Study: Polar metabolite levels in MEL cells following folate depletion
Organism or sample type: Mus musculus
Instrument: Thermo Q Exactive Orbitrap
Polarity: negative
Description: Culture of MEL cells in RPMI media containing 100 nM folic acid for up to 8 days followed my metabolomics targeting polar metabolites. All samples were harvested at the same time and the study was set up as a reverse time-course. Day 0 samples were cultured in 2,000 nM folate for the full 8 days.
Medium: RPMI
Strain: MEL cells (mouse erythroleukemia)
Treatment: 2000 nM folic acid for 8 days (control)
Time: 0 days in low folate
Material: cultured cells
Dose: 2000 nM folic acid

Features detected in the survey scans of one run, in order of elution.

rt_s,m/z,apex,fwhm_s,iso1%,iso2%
733,320.978,6.9e4,12,-,-
733,134.916,6.1e4,12,-,-
733,158.925,5.4e4,26,-,-
733,362.052,4.8e4,12,-,-
733,432.952,4.6e4,9,-,-
733,346.057,4.1e4,9,-,-
733,166.015,3.8e4,87,-,-
733,163.062,3.8e4,194,-,-
733,394.902,2.9e4,9,-,-
733,260.026,2.5e4,9,-,-
736,87.009,4.8e5,7,-,-
736,85.030,4.1e5,14,-,-
736,196.924,3.3e5,12,-,-
736,118.942,3.1e5,16,-,-
736,98.956,2.8e5,14,-,-
736,290.968,2.3e5,19,-,-
736,190.951,1.4e5,21,-,-
736,218.459,1.2e5,16,-,-
736,602.900,1.2e5,9,-,-
736,136.940,1.0e5,12,-,-
736,143.108,9.9e4,425,-,-
736,152.918,8.2e4,12,-,-
736,310.958,7.8e4,9,-,-
736,216.020,7.0e4,19,-,-
736,169.000,6.2e4,16,-,-
736,300.946,5.9e4,12,-,-
736,168.013,5.2e4,63,-,-
736,143.072,5.0e4,112,-,-
736,126.020,3.3e4,9,-,-
736,141.020,2.8e4,38,-,-
738,217.017,3.1e5,19,-,-
738,375.039,3.0e5,14,-,-
738,213.002,2.1e5,16,-,-
738,391.034,2.0e5,12,-,-
738,126.989,1.3e5,12,-,-
738,216.910,1.2e5,12,-,-
738,458.940,1.2e5,14,-,-
738,114.996,8.9e4,12,-,-
738,264.953,8.7e4,35,-,-
738,310.969,8.2e4,9,-,-
738,246.978,8.1e4,16,-,-
738,374.043,7.6e4,14,-,-
738,228.967,7.1e4,7,-,-
738,335.991,6.4e4,12,-,-
738,380.959,5.8e4,16,-,-
738,405.017,5.0e4,12,-,-
738,463.005,5.0e4,9,-,-
738,130.999,4.7e4,30,-,-
738,156.067,4.6e4,30,-,-
738,335.006,3.2e4,16,-,-
740,191.107,1.8e5,19,-,-
740,191.008,1.7e5,14,-,-
740,191.092,1.3e5,21,-,-
740,191.039,8.8e4,14,-,-
740,370.004,7.8e4,16,-,-
740,252.982,7.6e4,19,-,-
740,190.990,5.3e4,12,-,-
740,167.992,4.3e4,14,-,-
740,179.057,2.8e4,16,-,-
743,191.027,3.5e5,19,-,-
743,493.454,5.8e4,9,-,-
743,250.987,4.2e4,14,-,-
743,267.055,3.8e4,12,-,-
743,145.000,3.5e4,14,-,-
745,371.976,3.5e5,23,-,-
745,183.997,2.7e5,16,-,-
745,450.949,1.4e5,23,22,-
745,191.033,1.3e5,14,-,-
745,205.036,1.2e5,16,-,-
745,125.900,1.1e5,16,-,-
745,519.925,4.5e4,12,-,-
745,144.067,4.4e4,220,-,-
745,449.953,3.8e4,16,-,-
745,371.005,3.8e4,12,-,-
745,504.442,3.7e4,9,-,-
745,175.062,3.4e4,16,-,-
745,289.034,3.3e4,16,-,-
745,211.098,3.2e4,38,-,-
745,382.954,3.1e4,19,-,-
745,169.993,2.4e4,9,-,-
747,260.475,2.8e5,16,20,-
747,301.532,1.5e5,16,-,-
747,525.929,1.4e5,14,-,-
747,365.037,1.2e5,19,-,-
747,281.481,5.0e4,16,-,-
747,299.465,4.9e4,14,-,-
747,462.068,4.8e4,12,-,-
747,110.036,4.7e4,16,-,-
747,107.934,4.6e4,51,-,-
747,240.486,3.8e4,9,-,-
747,160.062,3.7e4,30,-,-
749,514.940,2.3e4,8,-,-
750,402.013,5.0e5,16,10,-
750,252.469,3.9e5,14,-,-
750,264.976,1.3e5,16,-,-
750,521.959,1.2e5,14,-,-
750,492.963,8.9e4,12,-,-
750,134.048,7.9e4,44,-,-
750,160.950,6.4e4,210,-,-
750,537.936,5.8e4,16,-,-
750,252.971,5.4e4,14,-,-
750,626.056,5.1e4,9,-,-
750,307.081,4.5e4,66,-,-
750,336.329,4.0e4,53,-,-
750,423.982,3.4e4,14,-,-
750,144.031,2.5e4,12,-,-
751,504.949,3.1e5,14,-,-
751,511.937,2.8e4,7,-,-
752,95.980,2.7e5,71,-,-
752,505.948,1.9e5,12,12,-
752,125.901,8.0e4,14,-,-
752,322.046,6.6e4,16,-,-
752,190.934,5.3e4,14,-,-
752,526.931,4.6e4,12,-,-
752,157.051,3.7e4,188,-,-
752,233.031,2.9e4,9,-,-
752,201.041,2.2e4,14,-,-
754,399.012,1.4e5,16,-,-
754,500.973,4.0e4,29,-,-
754,526.914,2.8e4,9,-,-
754,265.021,2.6e4,9,-,-
754,118.051,2.3e4,23,-,-
754,113.061,2.2e4,12,-,-
757,312.009,8.4e4,51,-,-
757,385.064,4.8e4,24,-,-
757,138.988,4.6e4,170,-,-
757,242.962,3.8e4,173,-,-
757,220.179,3.1e4,114,-,-
757,338.041,3.0e4,14,-,-
757,94.978,2.8e4,12,-,-
757,147.067,2.7e4,26,-,-
759,367.053,2.7e5,39,18,-
759,319.032,8.1e4,16,-,-
759,278.999,8.0e4,53,-,-
759,199.002,4.9e4,19,-,-
759,131.083,4.6e4,21,-,-
759,148.034,4.6e4,39,-,-
759,154.015,4.5e4,377,-,-
759,159.067,3.7e4,234,-,-
759,164.984,3.2e4,117,-,-
759,146.025,2.6e4,16,-,-
759,212.003,2.4e4,21,-,-
759,212.835,2.3e4,19,-,-
762,351.058,1.0e5,33,-,-
762,429.022,6.5e4,16,-,-
762,189.005,5.7e4,19,-,-
762,175.033,5.5e4,24,-,-
762,288.950,5.2e4,46,-,-
762,174.947,3.9e4,35,-,-
762,94.984,3.8e4,21,-,-
762,326.189,3.6e4,113,-,-
762,135.046,3.1e4,368,-,-
762,175.019,3.1e4,9,-,-
762,309.173,3.1e4,161,-,-
762,132.031,2.9e4,44,-,-
764,247.010,2.3e5,14,-,-
764,134.865,3.8e4,19,-,-
764,522.942,3.5e4,26,-,-
764,114.937,3.4e4,41,-,-
764,308.979,2.5e4,36,-,-
764,155.072,2.1e4,12,-,-
766,388.946,2.0e5,33,-,-
766,410.916,1.1e5,21,16,-
766,105.936,8.2e4,213,-,-
766,132.868,5.6e4,26,-,-
766,253.003,4.8e4,43,-,-
766,422.089,4.3e4,14,-,-
766,233.155,2.9e4,54,-,-
766,211.002,2.8e4,40,-,-
769,349.043,3.9e5,16,14,-
769,177.029,8.6e4,39,-,-
769,276.933,5.0e4,288,-,-
769,295.886,3.4e4,23,-,-
769,238.021,3.0e4,16,-,-
769,257.968,2.9e4,97,-,-
769,424.954,2.7e4,16,-,-
771,85.030,4.2e5,19,-,-
771,154.966,2.6e5,16,-,-
771,276.984,1.9e5,14,-,-
771,354.962,1.0e5,16,-,-
771,125.900,8.0e4,22,-,-
771,275.987,5.1e4,16,-,-
771,297.884,3.1e4,12,-,-
771,154.088,2.9e4,191,-,-
771,353.965,2.6e4,14,-,-
771,184.969,2.2e4,19,-,-
773,96.978,1.6e5,22,-,-
773,338.050,1.0e5,17,-,-
773,73.030,6.0e4,25,-,-
773,90.028,3.1e4,106,-,-
773,152.989,2.4e4,30,-,-
773,150.939,2.4e4,22,-,-
773,130.015,2.2e4,28,-,-
773,246.931,2.2e4,28,-,-
773,364.987,2.2e4,15,-,-
773,242.177,2.2e4,12,-,-
776,336.900,3.8e4,39,-,-
776,130.999,3.0e4,28,-,-
776,180.959,2.9e4,28,-,-
776,169.062,2.4e4,22,-,-
778,90.972,4.7e5,6,-,-
778,253.039,7.4e4,16,-,-
778,326.044,7.2e4,12,-,-
778,153.997,5.6e4,20,-,-
778,307.066,4.0e4,10,-,-
778,210.932,3.9e4,20,-,-
778,156.031,2.3e4,54,-,-
778,203.050,2.3e4,10,-,-
780,170.998,5.9e4,168,-,-
780,191.010,4.3e4,9,-,-
780,390.117,3.5e4,11,-,-
780,281.034,2.8e4,27,-,-
780,383.048,2.8e4,58,-,-
780,155.072,2.7e4,74,-,-
780,466.988,2.1e4,14,-,-
782,546.954,2.9e5,17,22,13
782,524.984,2.7e5,14,15,-
782,272.973,1.3e5,14,28,-
782,356.977,8.0e4,27,-,-
782,261.989,3.6e4,18,-,-
782,187.098,3.4e4,141,-,-
782,568.937,2.9e4,13,-,-
782,213.079,2.4e4,113,-,-
783,191.029,5.2e4,28,-,-
783,370.022,3.3e4,14,-,-
785,116.983,2.9e5,10,-,-
785,125.901,7.3e4,20,-,-
785,562.934,4.8e4,15,42,-
785,279.055,4.4e4,14,-,-
785,440.073,4.2e4,16,-,-
785,376.101,2.9e4,12,-,-
785,184.977,2.7e4,18,-,-
785,295.996,2.3e4,16,-,-
785,191.108,2.2e4,19,-,-
786,289.011,4.4e4,15,-,-
786,140.036,3.4e4,380,-,-
786,601.012,2.7e4,17,-,-
786,540.958,2.5e4,7,-,-
788,579.030,4.4e5,13,17,5
788,272.472,2.6e5,16,14,-
788,559.933,1.8e5,15,13,-
788,78.959,1.5e5,13,-,-
788,532.970,1.4e5,12,-,-
788,220.505,9.7e4,12,-,-
788,554.947,5.2e4,15,53,-
788,587.918,5.2e4,19,33,-
788,191.011,4.9e4,12,-,-
788,373.973,4.3e4,24,-,-
788,260.489,4.1e4,9,-,-
788,545.454,3.8e4,12,-,-
788,154.976,3.0e4,21,-,-
788,158.994,2.9e4,35,-,-
788,176.936,2.7e4,45,-,-
788,603.896,2.7e4,19,-,-
788,625.962,2.1e4,12,-,-
789,565.937,2.5e5,16,28,17
789,581.914,7.4e4,16,-,-
789,544.455,6.4e4,12,-,-
789,297.154,5.1e4,106,-,-
789,551.944,4.5e4,12,-,-
789,269.034,4.3e4,19,-,-
789,248.024,4.3e4,12,-,-
789,533.471,4.0e4,10,-,-
789,102.020,3.8e4,92,-,-
789,641.933,2.9e4,16,-,-
789,556.447,2.4e4,10,-,-
791,442.019,4.8e5,16,10,-
791,116.983,3.8e5,12,-,-
791,110.025,2.8e5,59,-,-
791,362.052,1.5e5,16,-,-
791,463.988,6.7e4,16,30,-
791,134.048,6.3e4,21,-,-
791,244.047,3.4e4,12,-,-
791,323.063,2.3e4,11,-,-
791,204.034,2.2e4,7,-,-
792,94.993,2.1e5,116,-,-
792,195.993,8.3e4,13,-,-
792,231.490,3.5e4,15,-,-
792,279.462,2.6e4,15,-,-
794,599.913,2.8e4,15,-,-
794,185.119,2.3e4,27,-,-
795,96.978,1.6e5,101,-,-
795,475.051,5.9e4,12,-,-
795,386.931,4.7e4,14,-,-
795,408.901,3.7e4,18,-,-
795,498.511,2.3e4,8,-,-
797,174.017,3.1e5,136,-,-
797,361.043,5.9e4,15,-,-
797,296.883,4.0e4,88,-,-
797,175.033,3.3e4,15,-,-
797,236.871,2.2e4,21,-,-
798,239.024,1.9e5,14,7,-
800,240.872,4.7e4,24,-,-
800,238.871,4.6e4,17,-,-
800,237.872,4.1e4,15,-,-
800,131.072,3.6e4,174,-,-
801,234.873,3.4e4,20,-,-
803,207.013,3.4e4,223,-,-
804,136.965,2.8e5,9,-,-
804,336.879,4.5e4,15,-,-
804,314.909,3.1e4,11,-,-
806,312.997,3.7e4,14,-,-
806,154.051,2.3e4,42,-,-
806,366.516,2.3e4,29,-,-
807,142.999,9.4e4,24,-,-
807,199.098,2.2e4,165,-,-
809,175.017,2.9e4,32,-,-
810,255.019,5.7e4,47,-,-
810,377.501,3.5e4,30,-,-
813,314.887,3.6e4,58,-,-
815,162.961,2.9e4,63,-,-
815,168.837,2.2e4,37,-,-
816,347.027,7.9e4,29,14,-
816,228.994,4.5e4,57,-,-
816,238.021,4.3e4,61,-,-
816,244.906,2.8e4,52,-,-
818,125.900,7.5e4,25,-,-
818,210.932,3.8e4,119,-,-
818,170.834,2.9e4,33,-,-
819,134.866,9.0e4,34,-,-
819,228.933,6.2e4,54,-,-
819,298.915,5.4e4,60,-,-
819,136.864,4.2e4,37,-,-
821,279.471,8.9e4,19,-,-
821,312.173,2.8e4,82,-,-
822,153.113,2.0e5,19,-,-
822,210.992,1.8e5,16,-,-
822,132.868,1.5e5,39,-,-
822,226.997,1.2e5,91,-,-
822,537.980,4.4e4,19,-,-
824,94.993,2.5e5,32,-,-
824,559.951,3.6e4,19,31,-
825,225.008,3.4e5,13,7,-
825,145.099,8.5e4,19,-,-
825,136.965,4.4e4,13,-,-
825,134.961,3.2e4,108,-,-
827,118.051,2.5e4,273,-,-
828,184.969,2.8e4,72,-,-
828,116.935,2.2e4,46,-,-
830,110.025,2.8e5,10,-,-
830,134.048,5.3e4,28,-,-
833,125.900,6.3e4,19,-,-
833,209.010,4.9e4,12,-,-
833,301.032,2.3e4,15,-,-
834,188.940,1.1e5,55,-,-
834,222.916,6.7e4,57,-,-
836,258.922,1.0e5,294,-,-
836,204.914,5.3e4,55,-,-
836,180.959,4.8e4,55,-,-
836,320.897,4.5e4,49,-,-
836,175.017,2.6e4,22,-,-
836,206.951,2.5e4,69,-,-
836,538.937,2.2e4,36,-,-
836,188.955,2.1e4,37,-,-
837,262.909,3.3e4,45,-,-
837,516.968,3.2e4,22,-,-
839,272.884,5.9e4,58,-,-
839,134.048,4.7e4,6,-,-
840,99.009,2.3e5,76,-,-
840,98.967,1.9e5,119,-,-
840,555.992,4.0e4,19,-,-
840,175.032,2.9e4,47,-,-
840,76.992,2.4e4,360,-,-
842,139.027,4.3e4,16,-,-
842,241.003,2.3e4,37,-,-
843,208.935,9.8e4,125,-,-
843,288.476,5.1e4,21,31,-
843,246.931,3.3e4,46,-,-
845,90.972,4.2e5,21,-,-
845,116.960,1.4e5,124,-,-
845,140.979,3.9e4,64,-,-
845,185.112,2.2e4,146,-,-
848,254.016,3.8e5,77,-,-
848,120.973,1.0e5,123,-,-
849,289.021,4.9e5,15,12,-
849,134.048,6.1e4,22,-,-
849,125.900,5.1e4,15,-,-
849,72.970,2.9e4,148,-,-
851,94.993,2.9e5,37,-,-
851,310.903,3.0e4,50,-,-
851,277.145,2.8e4,77,-,-
852,101.025,3.4e5,46,-,-
852,105.020,2.7e5,13,-,-
852,301.052,6.6e4,35,-,-
852,295.035,4.8e4,29,-,-
852,235.122,3.3e4,126,-,-
852,231.063,3.1e4,26,-,-
852,236.106,2.2e4,140,-,-
854,127.999,3.5e4,32,-,-
854,164.036,3.2e4,53,-,-
854,373.067,2.9e4,28,-,-
854,238.129,2.2e4,189,-,-
855,110.025,2.7e5,24,-,-
855,154.948,1.9e5,41,-,-
855,236.006,1.2e5,40,-,-
855,253.078,5.6e4,32,-,-
855,190.036,4.7e4,61,-,-
855,369.188,4.2e4,18,-,-
855,221.155,3.3e4,125,-,-
855,175.017,3.1e4,27,-,-
